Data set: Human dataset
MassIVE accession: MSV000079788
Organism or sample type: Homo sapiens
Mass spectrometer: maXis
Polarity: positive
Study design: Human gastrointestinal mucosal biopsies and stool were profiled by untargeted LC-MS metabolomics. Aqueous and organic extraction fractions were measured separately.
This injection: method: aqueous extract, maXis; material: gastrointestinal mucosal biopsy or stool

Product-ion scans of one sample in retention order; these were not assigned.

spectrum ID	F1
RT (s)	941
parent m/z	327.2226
327.2231  100.0;
325.2031  27.7;
233.8944  17.4;
325.1664  16.7;
244.8844  16.1;
222.8639  15.2;
210.8801  14.3;
239.1508  13.8;
236.8943  13.6;
267.1780  13.4;
105.0698  12.5;
192.1028  12.5;
175.8597  12.1;
220.8618  12.1;
128.9892  11.7;
217.8872  11.7;
213.8848  11.6;
245.8792  11.4;
158.9851  10.8;
217.0740  10.8;
279.1189  10.5;
133.0940  10.3;
238.8682  10.3;
251.9162  10.3;
192.8640  10.1;
203.1677  10.1;
230.8674  10.1;
232.8572  10.1;
240.8694  10.1;
243.8962  10.1;
256.9172  10.1;
135.9620  9.9;
240.0898  9.5;
115.9535  9.4;
119.9580  9.4;
281.8854  9.4
//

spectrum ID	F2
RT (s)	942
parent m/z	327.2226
327.2227  100.0;
230.8642  18.8;
220.8539  18.1;
115.9608  17.3;
243.8853  13.4;
261.8895  12.8;
325.2082  12.7;
222.8569  12.5;
238.8709  11.1;
202.8847  10.8;
287.1506  10.5;
298.1701  10.5;
98.9849  10.3;
210.8828  10.3;
126.9701  10.2;
232.8565  9.9;
301.1948  9.7;
187.0428  9.4;
239.1514  9.4;
188.9916  9.3;
233.9061  9.3;
204.8601  8.9;
204.9967  8.9;
158.9594  8.8;
174.9859  8.8;
116.9661  8.5;
256.8826  8.5;
237.9145  8.3;
139.1116  8.2;
172.9802  8.2;
186.9803  8.2;
245.1057  8.2;
136.0758  8.0;
162.0173  8.0;
215.8813  8.0;
174.8623  7.9
//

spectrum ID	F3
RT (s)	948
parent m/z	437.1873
437.1848  100.0;
224.1485  19.1;
259.0669  18.6;
271.2656  15.8;
435.1956  15.8;
153.0225  15.6;
187.0186  15.1;
210.1836  14.4;
272.1208  14.1;
274.1049  13.9;
343.1264  13.9;
366.2128  13.9;
255.0561  13.6;
244.2605  13.4;
280.0373  13.4;
378.2543  13.4;
235.0997  12.9;
227.0774  12.6;
294.1924  12.4;
368.1897  12.4;
371.1630  12.4;
326.2186  11.9;
344.2282  11.9;
184.9802  11.6;
263.0428  11.6;
189.0064  11.1;
350.3066  11.1;
242.2856  10.9;
303.1247  10.9;
327.2272  10.9;
435.3237  10.9;
197.0723  10.6;
277.0615  10.6;
351.2523  10.6;
105.1170  10.2;
253.1060  10.2
//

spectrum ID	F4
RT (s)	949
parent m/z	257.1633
239.1562  100.0;
181.1654  44.3;
167.0603  37.1;
240.1565  35.9;
153.0469  19.1;
117.0590  13.4;
168.0643  13.0;
154.0572  10.9;
111.0392  10.4;
102.0864  10.0;
117.9575  10.0;
169.0626  10.0;
241.1436  9.6;
119.0264  9.1;
219.0623  9.1;
221.1472  9.1;
166.0632  8.8;
200.8605  8.8;
172.9337  8.6;
190.8798  8.4;
149.0506  8.2;
142.0676  8.0;
211.0984  7.9;
121.9458  7.7;
153.1309  7.7;
173.0958  7.7;
255.1755  7.5;
119.9717  7.3;
176.9827  7.3;
179.1524  7.3;
195.9914  7.3;
171.1686  6.2;
183.0928  5.5;
147.0793  5.4
//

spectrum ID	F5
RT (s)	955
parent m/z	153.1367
153.1380  100.0;
125.1074  14.8;
96.0765  14.7;
111.0880  10.2;
98.0829  8.9;
109.0734  7.2;
97.0748  6.9;
99.0827  6.7;
112.0917  6.7;
91.0490  6.5;
126.1349  6.5;
137.1202  6.4;
126.1081  6.2;
138.1122  6.2;
151.1261  6.1;
110.0784  5.8;
121.0744  4.9
//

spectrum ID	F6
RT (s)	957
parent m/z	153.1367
153.1381  100.0;
98.0855  13.3;
123.0878  12.6;
137.1096  11.9;
111.0894  11.2;
106.0594  11.0;
97.0729  9.8;
122.0541  9.0;
125.1024  9.0;
112.1086  8.5;
58.9468  8.2;
111.0650  8.2;
124.0946  8.2;
94.0590  7.7;
126.1104  6.9;
138.1137  6.5;
96.0794  6.2;
151.1166  5.9;
144.8517  5.3
//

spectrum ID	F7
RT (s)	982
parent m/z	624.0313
622.0289  100.0;
540.0053  16.4;
477.9873  8.5;
558.0151  5.2;
393.9700  5.1;
475.9918  4.6;
624.0327  4.0;
455.9870  3.7
//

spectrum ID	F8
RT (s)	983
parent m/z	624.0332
622.0294  100.0;
540.0058  14.6;
477.9894  6.8;
558.0156  5.0;
393.9724  4.2
//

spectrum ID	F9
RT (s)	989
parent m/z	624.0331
622.0293  100.0;
540.0059  14.2;
477.9886  6.5;
558.0156  4.7;
393.9712  4.0;
455.9861  3.1
//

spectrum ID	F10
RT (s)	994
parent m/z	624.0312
622.0293  100.0;
540.0052  11.0;
477.9888  4.4;
558.0157  3.5;
475.9926  3.0
//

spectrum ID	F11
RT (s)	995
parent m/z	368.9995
247.9307  100.0;
316.9444  64.9;
353.9604  50.7;
297.9805  46.0;
317.9975  40.7;
263.8214  40.3;
81.0721  39.8;
289.9982  38.4;
269.9327  37.5;
298.8707  37.5;
254.0018  36.5;
173.8655  35.5;
120.9867  35.1;
310.8846  34.1;
104.0049  32.7;
126.9567  31.8;
210.9139  31.3;
300.1560  30.8;
321.2419  30.8;
338.9619  30.8;
187.0082  30.3;
235.8661  30.3
//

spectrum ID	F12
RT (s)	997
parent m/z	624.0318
622.0288  100.0;
540.0047  12.2;
477.9883  5.4;
558.0150  4.0;
393.9691  3.1
//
